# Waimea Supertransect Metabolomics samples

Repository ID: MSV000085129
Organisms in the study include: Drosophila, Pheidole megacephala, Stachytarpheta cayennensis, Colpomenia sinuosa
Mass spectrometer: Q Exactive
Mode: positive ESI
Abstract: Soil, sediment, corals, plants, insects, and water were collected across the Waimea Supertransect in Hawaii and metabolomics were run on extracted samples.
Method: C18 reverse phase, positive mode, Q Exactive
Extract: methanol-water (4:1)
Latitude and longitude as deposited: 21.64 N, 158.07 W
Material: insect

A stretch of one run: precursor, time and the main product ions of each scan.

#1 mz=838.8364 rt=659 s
1. 226.9515 (1000)
2. 158.9641 (351)
3. 90.9772 (273)
4. 362.9259 (207)
5. 430.9130 (138)
6. 294.9389 (47)

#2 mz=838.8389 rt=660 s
1. 226.9514 (1000)
2. 158.9641 (412)
3. 90.9772 (234)
4. 362.9265 (234)
5. 430.9143 (185)

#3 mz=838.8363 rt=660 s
1. 226.9514 (1000)
2. 158.9640 (456)
3. 90.9771 (306)
4. 362.9268 (235)
5. 430.9144 (164)
6. 294.9392 (51)

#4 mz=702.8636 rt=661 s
1. 226.9515 (1000)
2. 158.9641 (502)
3. 90.9771 (373)
4. 362.9260 (174)
5. 294.9388 (50)
6. 430.9146 (50)

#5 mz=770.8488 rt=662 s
1. 226.9515 (1000)
2. 158.9642 (465)
3. 90.9772 (376)
4. 362.9270 (177)
5. 430.9137 (86)
6. 294.9394 (43)

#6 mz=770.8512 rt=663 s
1. 226.9515 (1000)
2. 158.9641 (497)
3. 90.9772 (354)
4. 362.9264 (238)
5. 430.9132 (101)
6. 294.9402 (33)

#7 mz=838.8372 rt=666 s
1. 226.9514 (1000)
2. 158.9640 (403)
3. 90.9772 (268)
4. 362.9260 (188)
5. 430.9118 (155)
6. 294.9388 (38)
7. 309.2357 (27)
8. 649.6966 (23)

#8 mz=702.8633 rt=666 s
1. 226.9514 (1000)
2. 158.9641 (474)
3. 90.9771 (380)
4. 362.9261 (148)
5. 430.9146 (51)
6. 294.9381 (37)

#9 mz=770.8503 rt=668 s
1. 226.9515 (1000)
2. 158.9642 (453)
3. 90.9772 (364)
4. 362.9255 (172)
5. 430.9139 (88)
6. 294.9398 (34)

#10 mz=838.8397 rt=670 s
1. 226.9516 (1000)
2. 158.9642 (458)
3. 90.9773 (285)
4. 362.9261 (228)
5. 430.9140 (166)
6. 294.9398 (31)

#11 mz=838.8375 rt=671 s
1. 226.9514 (1000)
2. 158.9641 (434)
3. 90.9772 (296)
4. 362.9262 (226)
5. 430.9132 (162)
6. 294.9392 (36)
7. 309.2627 (24)

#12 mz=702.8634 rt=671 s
1. 226.9515 (1000)
2. 158.9641 (502)
3. 90.9771 (374)
4. 362.9265 (170)
5. 430.9143 (43)
6. 294.9387 (39)

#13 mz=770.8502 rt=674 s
1. 226.9516 (1000)
2. 158.9642 (482)
3. 90.9772 (340)
4. 362.9261 (200)
5. 430.9133 (84)
6. 294.9391 (34)

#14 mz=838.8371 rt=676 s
1. 226.9515 (1000)
2. 158.9642 (453)
3. 90.9772 (286)
4. 362.9261 (214)
5. 430.9129 (172)
6. 294.9400 (50)

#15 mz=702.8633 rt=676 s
1. 226.9514 (1000)
2. 158.9641 (509)
3. 90.9772 (416)
4. 362.9264 (180)
5. 430.9146 (55)
6. 294.9389 (43)

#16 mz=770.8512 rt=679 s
1. 226.9516 (1000)
2. 158.9642 (452)
3. 90.9773 (363)
4. 362.9263 (203)
5. 430.9130 (103)
6. 294.9390 (45)

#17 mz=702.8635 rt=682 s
1. 226.9515 (1000)
2. 158.9641 (510)
3. 90.9772 (403)
4. 362.9264 (172)
5. 294.9388 (54)
6. 430.9116 (42)

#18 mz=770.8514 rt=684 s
1. 226.9515 (1000)
2. 158.9642 (448)
3. 90.9772 (378)
4. 362.9263 (178)
5. 430.9147 (95)
6. 294.9392 (40)

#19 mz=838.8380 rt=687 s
1. 226.9515 (1000)
2. 158.9641 (481)
3. 90.9772 (308)
4. 362.9266 (228)
5. 430.9144 (191)
6. 294.9392 (49)
7. 498.8993 (22)

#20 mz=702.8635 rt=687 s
1. 226.9516 (1000)
2. 158.9642 (523)
3. 90.9772 (405)
4. 362.9264 (178)
5. 294.9391 (47)
6. 430.9146 (46)

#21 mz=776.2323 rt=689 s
1. 355.0702 (1000)
2. 299.0620 (768)
3. 285.0098 (745)
4. 359.0287 (549)
5. 91.0579 (505)
6. 223.0637 (280)
7. 225.0431 (276)
8. 371.1012 (262)
9. 429.0885 (245)
10. 149.0451 (215)
11. 167.0554 (205)
12. 281.0515 (150)
13. 268.9788 (121)
14. 341.0190 (105)
15. 415.0380 (80)
16. 324.9875 (78)
17. 297.0833 (77)
18. 344.9782 (69)

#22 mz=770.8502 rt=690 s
1. 226.9516 (1000)
2. 158.9642 (475)
3. 90.9772 (385)
4. 362.9261 (160)
5. 430.9136 (98)
6. 294.9390 (42)

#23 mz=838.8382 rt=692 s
1. 226.9515 (1000)
2. 158.9642 (451)
3. 90.9772 (319)
4. 362.9262 (252)
5. 430.9144 (195)
6. 294.9386 (50)

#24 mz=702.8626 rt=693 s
1. 226.9515 (1000)
2. 158.9641 (503)
3. 90.9772 (395)
4. 362.9262 (177)
5. 294.9392 (52)
6. 430.9139 (46)

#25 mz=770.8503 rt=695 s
1. 226.9514 (1000)
2. 158.9641 (476)
3. 90.9772 (385)
4. 362.9261 (202)
5. 430.9139 (105)
6. 294.9402 (34)

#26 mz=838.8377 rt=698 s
1. 226.9515 (1000)
2. 158.9642 (479)
3. 90.9772 (282)
4. 362.9262 (218)
5. 430.9142 (207)
6. 294.9384 (39)

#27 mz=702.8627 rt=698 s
1. 226.9514 (1000)
2. 158.9641 (509)
3. 90.9772 (377)
4. 362.9261 (183)
5. 294.9392 (51)
6. 430.9129 (43)

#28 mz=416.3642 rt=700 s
1. 151.0754 (1000)
2. 416.3649 (835)
3. 191.1067 (275)
4. 150.0676 (233)
5. 152.0809 (102)
6. 177.0908 (79)
7. 164.0834 (42)
8. 205.1218 (32)
9. 119.0857 (31)
10. 178.0952 (31)
11. 123.0806 (31)
12. 192.1106 (27)
13. 206.1261 (26)
14. 122.0726 (26)
15. 135.0804 (22)
16. 120.0891 (22)
17. 95.0858 (22)

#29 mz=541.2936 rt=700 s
1. 541.2936 (1000)
2. 200.9528 (316)
3. 438.3451 (250)
4. 477.3276 (178)
5. 125.9362 (170)
6. 126.9438 (150)
7. 209.0546 (115)
8. 268.9608 (46)
9. 257.2680 (44)
10. 427.3297 (41)
11. 135.8241 (36)
12. 114.8876 (30)

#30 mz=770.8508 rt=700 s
1. 226.9516 (1000)
2. 158.9642 (466)
3. 90.9772 (330)
4. 362.9267 (166)
5. 430.9137 (72)
6. 294.9386 (41)

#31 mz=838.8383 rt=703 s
1. 226.9515 (1000)
2. 158.9642 (458)
3. 90.9772 (291)
4. 362.9267 (207)
5. 430.9140 (163)
6. 294.9387 (35)

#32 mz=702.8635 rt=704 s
1. 226.9516 (1000)
2. 158.9642 (499)
3. 90.9772 (378)
4. 362.9262 (174)
5. 294.9387 (53)
6. 430.9146 (45)

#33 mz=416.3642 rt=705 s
1. 151.0755 (1000)
2. 416.3648 (816)
3. 191.1067 (251)
4. 150.0676 (241)
5. 152.0800 (98)
6. 177.0912 (70)
7. 164.0832 (47)
8. 178.0946 (38)
9. 205.1225 (35)
10. 119.0858 (31)
11. 192.1105 (28)
12. 123.0806 (27)
13. 122.0729 (26)
14. 206.1262 (26)
15. 95.0858 (21)

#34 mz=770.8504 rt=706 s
1. 226.9516 (1000)
2. 158.9641 (468)
3. 90.9772 (329)
4. 362.9262 (184)
5. 430.9136 (96)
6. 294.9384 (31)

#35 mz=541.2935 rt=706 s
1. 541.2943 (1000)
2. 200.9520 (232)
3. 477.3321 (213)
4. 438.3464 (206)
5. 125.9359 (156)
6. 126.9440 (136)
7. 209.0556 (72)
8. 211.0348 (71)
9. 462.3060 (56)
10. 81.9723 (23)

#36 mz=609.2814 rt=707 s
1. 541.2941 (1000)
2. 200.9524 (164)
3. 438.3479 (139)
4. 477.3306 (121)
5. 125.9362 (116)
6. 126.9441 (88)
7. 209.0546 (53)
8. 336.9286 (45)
9. 433.3415 (31)
10. 462.3048 (30)
11. 461.3341 (28)
12. 521.9212 (26)
13. 167.0443 (25)
14. 139.0135 (21)

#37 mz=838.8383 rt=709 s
1. 226.9516 (1000)
2. 158.9642 (450)
3. 90.9772 (287)
4. 362.9265 (248)
5. 430.9139 (163)
6. 294.9384 (34)

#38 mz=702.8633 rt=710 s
1. 226.9516 (1000)
2. 158.9642 (508)
3. 90.9772 (415)
4. 362.9261 (165)
5. 430.9146 (44)
6. 294.9391 (37)

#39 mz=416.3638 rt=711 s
1. 151.0754 (1000)
2. 416.3649 (868)
3. 191.1068 (259)
4. 150.0676 (242)
5. 152.0801 (123)
6. 177.0911 (87)
7. 205.1224 (43)
8. 164.0835 (42)
9. 178.0945 (37)
10. 122.0731 (32)
11. 192.1104 (29)
12. 123.0808 (27)
13. 206.1259 (26)
14. 135.0806 (24)
15. 119.0856 (22)

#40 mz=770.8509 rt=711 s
1. 226.9515 (1000)
2. 158.9641 (456)
3. 90.9772 (340)
4. 362.9263 (193)
5. 430.9143 (81)
6. 294.9388 (45)

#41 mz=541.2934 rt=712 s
1. 541.2938 (1000)
2. 438.3483 (197)
3. 125.9362 (183)
4. 477.3327 (158)
5. 200.9524 (120)
6. 126.9439 (102)
7. 209.0557 (92)
8. 211.0346 (53)
9. 193.8731 (33)
10. 158.9643 (31)
11. 90.9774 (30)
12. 167.0440 (29)
13. 451.3547 (27)
14. 194.0323 (26)
15. 360.9695 (22)

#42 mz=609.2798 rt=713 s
1. 541.2941 (1000)
2. 125.9358 (127)
3. 438.3469 (119)
4. 200.9522 (115)
5. 477.3315 (106)
6. 126.9439 (71)
7. 209.0556 (47)
8. 211.0338 (37)
9. 433.3436 (28)
10. 309.2698 (22)

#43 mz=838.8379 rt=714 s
1. 226.9515 (1000)
2. 158.9641 (454)
3. 90.9772 (305)
4. 362.9261 (233)
5. 430.9139 (175)
6. 294.9385 (40)
7. 498.8987 (26)

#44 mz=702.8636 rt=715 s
1. 226.9515 (1000)
2. 158.9642 (527)
3. 90.9772 (420)
4. 362.9261 (176)
5. 430.9127 (46)
6. 294.9387 (38)

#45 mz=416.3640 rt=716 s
1. 151.0755 (1000)
2. 416.3651 (744)
3. 191.1068 (275)
4. 150.0677 (240)
5. 152.0798 (113)
6. 177.0913 (84)
7. 205.1225 (43)
8. 178.0943 (42)
9. 164.0834 (41)
10. 192.1104 (31)
11. 122.0729 (30)
12. 123.0808 (26)
13. 95.0861 (25)
14. 206.1262 (25)
15. 135.0805 (23)

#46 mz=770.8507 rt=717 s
1. 226.9516 (1000)
2. 158.9642 (439)
3. 90.9772 (345)
4. 362.9264 (194)
5. 430.9141 (108)
6. 294.9388 (33)

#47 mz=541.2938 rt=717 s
1. 541.2935 (1000)
2. 477.3325 (184)
3. 125.9360 (178)
4. 438.3471 (155)
5. 200.9524 (134)
6. 126.9440 (92)
7. 211.0348 (68)
8. 209.0558 (50)
9. 167.0449 (34)
10. 433.3440 (32)
11. 91.9523 (32)
12. 336.9246 (31)
13. 195.0395 (27)
14. 462.3112 (27)
15. 196.0105 (26)
16. 428.9840 (24)
17. 375.9404 (23)
18. 194.0321 (20)

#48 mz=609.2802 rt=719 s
1. 541.2934 (1000)
2. 477.3311 (118)
3. 125.9360 (111)
4. 200.9526 (109)
5. 438.3490 (96)
6. 209.0562 (52)
7. 126.9443 (44)
8. 462.3086 (31)
9. 211.0351 (27)
10. 336.9289 (23)
11. 309.2505 (22)

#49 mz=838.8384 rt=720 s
1. 226.9515 (1000)
2. 158.9641 (429)
3. 90.9772 (329)
4. 362.9258 (241)
5. 430.9135 (175)
6. 294.9390 (34)

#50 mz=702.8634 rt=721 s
1. 226.9516 (1000)
2. 158.9642 (463)
3. 90.9772 (381)
4. 362.9263 (166)
5. 430.9127 (42)
6. 294.9387 (40)

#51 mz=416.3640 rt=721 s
1. 151.0754 (1000)
2. 416.3648 (793)
3. 191.1066 (286)
4. 150.0676 (251)
5. 152.0795 (119)
6. 177.0908 (77)
7. 164.0833 (50)
8. 205.1222 (44)
9. 192.1104 (37)
10. 119.0859 (35)
11. 178.0945 (33)
12. 123.0806 (31)
13. 206.1252 (31)
14. 122.0725 (21)
15. 135.0806 (21)

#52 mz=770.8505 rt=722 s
1. 226.9516 (1000)
2. 158.9642 (489)
3. 90.9772 (372)
4. 362.9265 (192)
5. 430.9137 (81)
6. 294.9386 (36)

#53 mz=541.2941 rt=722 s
1. 541.2938 (1000)
2. 438.3467 (200)
3. 477.3301 (190)
4. 125.9361 (172)
5. 200.9523 (154)
6. 126.9440 (96)
7. 209.0558 (87)
8. 211.0345 (45)
9. 433.3438 (26)
10. 167.0444 (26)
11. 306.8097 (24)
12. 167.8498 (21)

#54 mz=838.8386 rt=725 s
1. 226.9515 (1000)
2. 158.9642 (414)
3. 90.9772 (302)
4. 362.9264 (214)
5. 430.9130 (149)
6. 294.9398 (37)

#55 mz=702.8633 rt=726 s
1. 226.9516 (1000)
2. 158.9642 (505)
3. 90.9772 (377)
4. 362.9263 (156)
5. 430.9142 (41)
6. 294.9395 (39)

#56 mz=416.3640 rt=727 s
1. 151.0755 (1000)
2. 416.3651 (848)
3. 191.1068 (276)
4. 150.0676 (228)
5. 152.0803 (102)
6. 177.0908 (77)
7. 119.0859 (49)
8. 178.0935 (39)
9. 205.1226 (37)
10. 164.0831 (35)
11. 206.1268 (28)
12. 192.1102 (26)
13. 120.0893 (25)
14. 123.0810 (23)
15. 122.0729 (23)
16. 149.0966 (20)
17. 135.0804 (20)
18. 163.0755 (20)

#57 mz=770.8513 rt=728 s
1. 226.9516 (1000)
2. 158.9642 (455)
3. 90.9772 (336)
4. 362.9263 (182)
5. 430.9135 (79)
6. 294.9397 (36)

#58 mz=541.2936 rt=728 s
1. 541.2935 (1000)
2. 200.9521 (236)
3. 438.3455 (211)
4. 125.9360 (170)
5. 477.3315 (127)
6. 126.9439 (113)
7. 209.0549 (67)
8. 462.3034 (49)
9. 132.9869 (47)
10. 356.1692 (41)
11. 120.0265 (40)
12. 407.4481 (39)
13. 488.1155 (38)
14. 399.0629 (33)

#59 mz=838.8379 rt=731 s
1. 226.9516 (1000)
2. 158.9642 (472)
3. 90.9772 (328)
4. 362.9264 (229)
5. 430.9131 (167)
6. 294.9389 (47)

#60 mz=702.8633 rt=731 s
1. 226.9515 (1000)
2. 158.9641 (507)
3. 90.9772 (410)
4. 362.9260 (165)
5. 294.9386 (46)
6. 430.9137 (41)

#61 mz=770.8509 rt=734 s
1. 226.9516 (1000)
2. 158.9641 (438)
3. 90.9772 (341)
4. 362.9260 (176)
5. 430.9140 (104)
6. 294.9388 (35)

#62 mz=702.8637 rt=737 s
1. 226.9516 (1000)
2. 158.9642 (481)
3. 90.9772 (374)
4. 362.9263 (173)
5. 294.9383 (43)
6. 430.9145 (42)

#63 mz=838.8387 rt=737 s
1. 226.9516 (1000)
2. 158.9642 (444)
3. 90.9772 (309)
4. 362.9264 (239)
5. 430.9137 (161)
6. 294.9379 (39)

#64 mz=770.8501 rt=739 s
1. 226.9515 (1000)
2. 158.9641 (498)
3. 90.9772 (361)
4. 362.9259 (163)
5. 430.9139 (92)
6. 294.9389 (37)

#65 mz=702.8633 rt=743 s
1. 226.9515 (1000)
2. 158.9641 (489)
3. 90.9772 (415)
4. 362.9261 (164)
5. 294.9386 (40)
6. 430.9141 (40)

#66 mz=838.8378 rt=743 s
1. 226.9515 (1000)
2. 158.9641 (398)
3. 90.9772 (299)
4. 362.9264 (238)
5. 430.9138 (168)
6. 294.9395 (46)
7. 498.9017 (20)

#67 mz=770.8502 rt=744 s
1. 226.9515 (1000)
2. 158.9641 (478)
3. 90.9772 (354)
4. 362.9262 (186)
5. 430.9133 (87)
6. 294.9392 (40)

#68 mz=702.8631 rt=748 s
1. 226.9514 (1000)
2. 158.9641 (537)
3. 90.9771 (401)
4. 362.9263 (176)
5. 294.9387 (50)
6. 430.9143 (47)

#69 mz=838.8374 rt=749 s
1. 226.9514 (1000)
2. 158.9641 (444)
3. 90.9772 (324)
4. 362.9261 (230)
5. 430.9142 (168)
6. 294.9387 (42)

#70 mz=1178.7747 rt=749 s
1. 226.9513 (1000)
2. 158.9641 (383)
3. 90.9772 (201)
4. 430.9145 (200)
5. 362.9255 (187)
6. 566.8884 (87)
7. 498.8999 (64)
8. 226.9729 (63)
9. 91.9523 (47)
10. 340.8120 (46)
11. 782.0363 (42)
12. 320.3452 (36)

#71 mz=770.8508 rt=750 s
1. 226.9515 (1000)
2. 158.9641 (462)
3. 90.9772 (361)
4. 362.9263 (200)
5. 430.9141 (88)
6. 294.9387 (42)

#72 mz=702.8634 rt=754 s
1. 226.9515 (1000)
2. 158.9641 (486)
3. 90.9772 (373)
4. 362.9262 (176)
5. 294.9388 (50)
6. 430.9138 (42)

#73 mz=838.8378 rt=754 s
1. 226.9515 (1000)
2. 158.9641 (465)
3. 90.9772 (289)
4. 362.9262 (243)
5. 430.9137 (171)
6. 294.9396 (43)

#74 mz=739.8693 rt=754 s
1. 263.9579 (1000)
2. 331.9460 (724)
3. 353.9278 (585)
4. 285.9397 (582)
5. 195.9701 (494)
6. 303.9501 (359)
7. 421.9149 (354)
8. 399.9323 (343)
9. 235.9630 (271)
10. 489.9026 (216)
11. 371.9397 (136)
12. 90.9775 (89)
13. 557.8955 (88)
14. 398.4691 (79)
15. 97.1328 (75)
16. 91.9468 (70)
17. 136.0030 (64)
18. 106.0084 (55)
